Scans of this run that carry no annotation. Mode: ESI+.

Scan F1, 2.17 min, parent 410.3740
59.063 ... 485
113.132 ... 31
115.075 ... 25
149.023 ... 412
167.027 ... 24
261.149 ... 46
263.088 ... 61
279.158 ... 57
375.251 ... 39
375.275 ... 39
393.223 ... 125
393.247 ... 17
393.341 ... 33
410.372 ... 999

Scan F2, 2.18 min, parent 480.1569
149.045 ... 104
207.032 ... 291
223.064 ... 834
225.043 ... 174
265.021 ... 73
267.000 ... 131
281.051 ... 999
297.083 ... 514
299.063 ... 189
355.071 ... 370
371.102 ... 358
445.120 ... 128
463.130 ... 311
480.157 ... 75

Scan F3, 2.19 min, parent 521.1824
59.062 ... 638
59.088 ... 13
116.968 ... 18
195.035 ... 168
400.980 ... 101
401.195 ... 23
521.183 ... 999

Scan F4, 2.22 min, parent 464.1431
195.034 ... 152
207.032 ... 391
223.063 ... 660
224.070 ... 433
281.050 ... 303
282.056 ... 730
292.296 ... 999
298.086 ... 562
310.316 ... 510
356.074 ... 615
371.105 ... 140
390.279 ... 214
446.301 ... 841
446.339 ... 153

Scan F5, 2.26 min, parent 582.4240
184.073 ... 409
506.360 ... 37
524.371 ... 999
582.424 ... 107

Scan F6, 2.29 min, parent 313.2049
91.056 ... 67
118.088 ... 38
149.024 ... 109
205.085 ... 37
239.063 ... 24
275.073 ... 32
295.196 ... 999
313.204 ... 423

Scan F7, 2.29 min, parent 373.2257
59.064 ... 55
166.168 ... 31
246.229 ... 93
255.005 ... 66
264.238 ... 77
295.195 ... 999
313.204 ... 469
315.166 ... 105
332.284 ... 43
338.270 ... 54
355.213 ... 146
355.233 ... 89
356.112 ... 145
356.287 ... 156

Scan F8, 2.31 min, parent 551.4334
104.107 ... 29
184.070 ... 68
295.194 ... 999
313.205 ... 446
331.231 ... 26
341.304 ... 52
410.332 ... 40
487.279 ... 117
491.193 ... 38
491.244 ... 31
506.364 ... 141
507.362 ... 38
521.295 ... 32
551.437 ... 906

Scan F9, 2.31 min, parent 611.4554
184.072 ... 21
295.194 ... 999
313.206 ... 479
331.221 ... 52
355.217 ... 89
373.221 ... 42
551.433 ... 842
569.448 ... 130
611.453 ... 184

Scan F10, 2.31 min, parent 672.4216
146.984 ... 13
184.075 ... 15
295.194 ... 64
296.200 ... 57
313.202 ... 29
314.210 ... 23
467.375 ... 18
489.354 ... 174
543.847 ... 42
551.434 ... 14
552.437 ... 104
612.461 ... 51
613.346 ... 245
672.420 ... 999

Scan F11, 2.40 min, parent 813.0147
104.109 ... 61
184.074 ... 96
325.055 ... 13
341.304 ... 12
341.321 ... 12
506.360 ... 102
524.369 ... 205
525.379 ... 74
546.348 ... 22
550.836 ... 12
577.290 ... 13
760.363 ... 13
794.527 ... 22
813.016 ... 999

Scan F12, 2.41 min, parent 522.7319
104.108 ... 39
159.062 ... 193
165.174 ... 49
184.075 ... 999
341.304 ... 531
364.258 ... 585
459.217 ... 328
477.230 ... 335
491.802 ... 425
500.812 ... 515
504.330 ... 258

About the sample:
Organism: Mus musculus
Method: positive ion mode
Health: diabetic
Genotype: db/db diabetic
Material: Kidney
Title: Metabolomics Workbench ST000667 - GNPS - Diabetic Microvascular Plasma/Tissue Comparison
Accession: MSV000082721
